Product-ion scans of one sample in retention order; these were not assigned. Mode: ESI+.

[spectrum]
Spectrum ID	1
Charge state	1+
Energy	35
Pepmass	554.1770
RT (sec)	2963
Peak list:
207.2337 (rel. int. 56) 296.8917 (rel. int. 66) 327.1642 (rel. int. 59)
341.1938 (rel. int. 228) 355.2405 (rel. int. 103) 371.0592 (rel. int. 1000)
473.3995 (rel. int. 96) 491.3866 (rel. int. 106) 508.8718 (rel. int. 286)
509.5530 (rel. int. 68) 518.7465 (rel. int. 405) 535.1302 (rel. int. 340)
535.9246 (rel. int. 216) 536.5787 (rel. int. 929)

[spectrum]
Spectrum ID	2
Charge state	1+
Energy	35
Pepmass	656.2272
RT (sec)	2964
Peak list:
207.0297 (rel. int. 124) 223.1486 (rel. int. 222) 267.0950 (rel. int. 131)
281.0547 (rel. int. 44) 297.0485 (rel. int. 66) 355.1432 (rel. int. 650)
371.0575 (rel. int. 1000) 429.1152 (rel. int. 85) 444.3664 (rel. int. 42)
444.9813 (rel. int. 298) 592.4974 (rel. int. 186) 610.2497 (rel. int. 43)
637.4122 (rel. int. 116) 638.5641 (rel. int. 52)

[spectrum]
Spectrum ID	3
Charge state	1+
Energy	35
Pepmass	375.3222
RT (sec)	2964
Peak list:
111.1325 (rel. int. 99) 125.0831 (rel. int. 330) 135.0800 (rel. int. 555)
142.1644 (rel. int. 194) 152.1490 (rel. int. 96) 153.1450 (rel. int. 177)
155.1800 (rel. int. 305) 170.0454 (rel. int. 293) 172.1849 (rel. int. 758)
187.2161 (rel. int. 247) 188.0138 (rel. int. 1000) 216.0105 (rel. int. 151)
357.2967 (rel. int. 80) 359.1743 (rel. int. 247)

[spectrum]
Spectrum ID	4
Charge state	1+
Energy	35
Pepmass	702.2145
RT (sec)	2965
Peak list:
223.1483 (rel. int. 125) 267.2173 (rel. int. 134) 281.0917 (rel. int. 207)
297.1142 (rel. int. 105) 341.1683 (rel. int. 175) 355.0742 (rel. int. 287)
371.0297 (rel. int. 543) 429.0265 (rel. int. 825) 444.8876 (rel. int. 1000)
503.0401 (rel. int. 93) 665.7958 (rel. int. 140) 666.6774 (rel. int. 563)
683.3613 (rel. int. 193) 684.3739 (rel. int. 146)

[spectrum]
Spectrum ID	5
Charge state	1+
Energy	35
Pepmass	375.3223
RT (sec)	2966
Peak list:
111.1213 (rel. int. 112) 125.0842 (rel. int. 293) 135.0785 (rel. int. 612)
153.1676 (rel. int. 191) 155.1752 (rel. int. 262) 170.1588 (rel. int. 320)
171.1109 (rel. int. 113) 172.1575 (rel. int. 806) 188.0037 (rel. int. 1000)
215.9634 (rel. int. 130) 329.1583 (rel. int. 132) 356.9898 (rel. int. 134)
358.1358 (rel. int. 449) 359.0404 (rel. int. 111)

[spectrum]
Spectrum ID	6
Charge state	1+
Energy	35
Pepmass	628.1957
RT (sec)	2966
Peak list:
207.1487 (rel. int. 172) 223.0582 (rel. int. 324) 267.1090 (rel. int. 83)
296.8831 (rel. int. 69) 355.0497 (rel. int. 393) 370.9894 (rel. int. 1000)
375.3268 (rel. int. 58) 415.2917 (rel. int. 111) 428.8332 (rel. int. 62)
445.0124 (rel. int. 417) 563.9387 (rel. int. 79) 592.6470 (rel. int. 416)
609.3353 (rel. int. 150) 610.3902 (rel. int. 212)

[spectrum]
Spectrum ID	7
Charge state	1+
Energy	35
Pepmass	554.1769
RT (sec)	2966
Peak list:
341.2061 (rel. int. 212) 355.1312 (rel. int. 172) 370.9702 (rel. int. 1000)
421.3131 (rel. int. 65) 479.3789 (rel. int. 57) 480.4971 (rel. int. 99)
491.2619 (rel. int. 161) 507.1400 (rel. int. 87) 508.3821 (rel. int. 66)
509.2142 (rel. int. 107) 518.9718 (rel. int. 250) 533.9938 (rel. int. 59)
535.3492 (rel. int. 310) 536.2819 (rel. int. 952)

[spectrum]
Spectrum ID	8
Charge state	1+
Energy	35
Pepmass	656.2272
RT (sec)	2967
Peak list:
207.1564 (rel. int. 120) 223.1394 (rel. int. 190) 267.1791 (rel. int. 140)
281.1474 (rel. int. 85) 355.1379 (rel. int. 518) 370.4567 (rel. int. 79)
371.0809 (rel. int. 1000) 429.1004 (rel. int. 113) 445.0414 (rel. int. 386)
592.2018 (rel. int. 73) 592.8840 (rel. int. 134) 610.2856 (rel. int. 35)
637.5104 (rel. int. 122) 638.3691 (rel. int. 41)

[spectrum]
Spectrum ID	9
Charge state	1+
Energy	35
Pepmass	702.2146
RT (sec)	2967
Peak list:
207.2143 (rel. int. 80) 223.1618 (rel. int. 142) 267.0323 (rel. int. 112)
281.1701 (rel. int. 192) 297.2251 (rel. int. 107) 341.0977 (rel. int. 134)
355.1466 (rel. int. 312) 370.9622 (rel. int. 442) 428.9968 (rel. int. 1000)
445.0429 (rel. int. 851) 665.8082 (rel. int. 162) 666.6920 (rel. int. 513)
684.5103 (rel. int. 180) 685.4068 (rel. int. 123)

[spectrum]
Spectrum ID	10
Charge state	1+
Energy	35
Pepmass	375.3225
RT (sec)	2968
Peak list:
111.0684 (rel. int. 97) 125.0963 (rel. int. 250) 135.0966 (rel. int. 508)
142.1727 (rel. int. 159) 153.0590 (rel. int. 157) 155.0902 (rel. int. 215)
170.1167 (rel. int. 246) 171.1850 (rel. int. 77) 172.1643 (rel. int. 621)
187.1511 (rel. int. 139) 187.9484 (rel. int. 1000) 216.1047 (rel. int. 129)
357.9136 (rel. int. 388) 359.1371 (rel. int. 85)

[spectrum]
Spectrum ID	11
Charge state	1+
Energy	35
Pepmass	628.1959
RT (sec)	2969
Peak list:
207.0955 (rel. int. 159) 223.0541 (rel. int. 344) 267.0417 (rel. int. 91)
355.0753 (rel. int. 441) 370.9247 (rel. int. 1000) 415.2717 (rel. int. 169)
428.9100 (rel. int. 43) 445.0446 (rel. int. 372) 582.1279 (rel. int. 64)
591.9860 (rel. int. 114) 592.7479 (rel. int. 390) 608.9034 (rel. int. 60)
609.7245 (rel. int. 214) 610.3968 (rel. int. 131)

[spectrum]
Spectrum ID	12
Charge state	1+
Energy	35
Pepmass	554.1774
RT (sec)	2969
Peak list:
325.3307 (rel. int. 126) 341.2241 (rel. int. 170) 371.1606 (rel. int. 442)
421.3290 (rel. int. 185) 447.4281 (rel. int. 62) 473.2825 (rel. int. 79)
491.3262 (rel. int. 166) 508.4430 (rel. int. 75) 509.3300 (rel. int. 197)
518.4026 (rel. int. 125) 519.0582 (rel. int. 210) 535.2838 (rel. int. 370)
536.2997 (rel. int. 1000) 537.3293 (rel. int. 71)

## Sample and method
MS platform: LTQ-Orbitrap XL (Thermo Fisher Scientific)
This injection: blank or medium control
Data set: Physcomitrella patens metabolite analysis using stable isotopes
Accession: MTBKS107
